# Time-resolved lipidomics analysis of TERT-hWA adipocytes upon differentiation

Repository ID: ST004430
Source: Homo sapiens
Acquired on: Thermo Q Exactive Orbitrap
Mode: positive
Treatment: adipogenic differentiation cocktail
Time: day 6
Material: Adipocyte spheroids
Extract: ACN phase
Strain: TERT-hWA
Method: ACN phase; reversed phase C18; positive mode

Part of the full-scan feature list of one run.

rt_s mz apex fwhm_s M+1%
1725 451.362 5.3e4 13 -
1725 279.143 4.8e4 16 -
1725 592.821 4.4e4 19 -
1728 310.223 7.1e4 1147 -
1728 352.234 7.0e4 542 -
1728 560.424 5.9e4 13 -
1728 458.844 4.4e4 24 -
1728 454.375 4.2e4 19 -
1730 658.511 1.3e5 1047 -
1730 478.179 1.1e5 699 -
1730 336.238 5.7e4 125 -
1730 372.066 5.6e4 82 -
1730 258.207 5.4e4 61 -
1730 284.222 5.0e4 26 -
1730 442.215 4.7e4 37 -
1733 339.178 6.3e4 42 -
1736 368.292 7.6e4 576 -
1736 261.131 5.6e4 29 -
1736 750.794 5.6e4 16 -
1736 493.895 5.4e4 45 -
1736 468.872 5.4e4 29 -
1738 325.292 5.0e4 37 -
1741 285.965 1.2e5 371 -
1741 321.206 7.7e4 552 -
1741 272.259 5.7e4 159 -
1741 429.319 5.2e4 29 -
1746 389.346 7.4e4 837 -
1746 348.202 7.2e4 345 -
1746 278.160 5.6e4 29 -
1749 585.477 5.7e4 71 -
1749 477.905 5.2e4 50 -
1749 300.217 4.9e4 32 -
1752 497.398 7.1e4 223 -
1752 524.396 6.2e4 61 -
1752 281.211 5.4e4 130 -
1752 369.297 5.0e4 19 -
1754 352.306 1.3e5 1047 -
1754 284.222 4.9e4 26 -
1757 353.157 8.6e4 808 -
1757 265.105 7.9e4 361 -
1757 541.451 7.5e4 771 -
1757 646.460 7.1e4 151 -
1757 399.250 6.2e4 122 -
1757 306.243 5.7e4 69 -
1759 269.175 1.3e5 643 -
1759 305.253 1.3e5 475 -
1759 353.230 5.9e4 40 -
1759 269.074 5.7e4 50 -
1759 252.217 4.9e4 19 -
1762 287.962 1.1e5 457 -
1762 315.150 8.0e4 648 -
1762 400.885 6.8e4 114 -
1762 326.254 6.3e4 151 -
1762 367.210 6.3e4 159 -
1762 538.800 5.7e4 50 -
1762 297.206 5.6e4 26 -
1762 374.063 5.0e4 21 -
1765 320.243 8.3e4 850 -
1765 290.196 7.1e4 228 -
1765 286.165 5.8e4 16 -
1767 304.212 6.2e4 109 -
1767 322.296 6.0e4 29 -
1767 738.826 5.1e4 24 -
1767 568.325 4.9e4 19 -
1770 356.279 1.5e5 704 -
1770 538.146 7.2e4 135 -
1770 300.253 5.2e4 21 -
1770 463.131 5.1e4 11 -
1773 311.184 8.9e4 866 -
1773 369.297 5.8e4 26 -
1773 344.207 5.1e4 37 -
1775 560.521 4.7e4 37 -
1778 554.177 1.2e5 938 -
1778 379.253 7.8e4 584 -
1778 377.269 7.2e4 454 -
1778 341.267 5.7e4 26 -
1778 563.822 5.5e4 21 -
1781 469.393 1.1e5 643 -
1781 563.371 6.9e4 438 -
1783 295.227 1.0e5 754 -
1783 462.147 7.2e4 37 -
1783 301.988 7.1e4 241 -
1783 272.259 5.8e4 79 -
1783 429.844 5.8e4 37 -
1783 278.160 5.5e4 24 -
1783 289.178 5.3e4 45 -
1783 402.358 4.7e4 29 -
1786 357.919 7.3e4 355 -
1786 329.210 4.5e4 26 -
1789 295.116 1.3e5 701 -
1789 628.194 6.5e4 124 -
1789 291.872 5.4e4 24 -
1789 374.064 5.1e4 13 -
1789 334.295 4.9e4 24 -
1791 283.175 6.7e4 40 -
1791 300.114 5.4e4 21 -
1794 269.074 6.4e4 208 -
1794 307.304 4.9e4 21 -
1797 628.500 1.1e5 869 -
1797 380.228 6.8e4 411 -
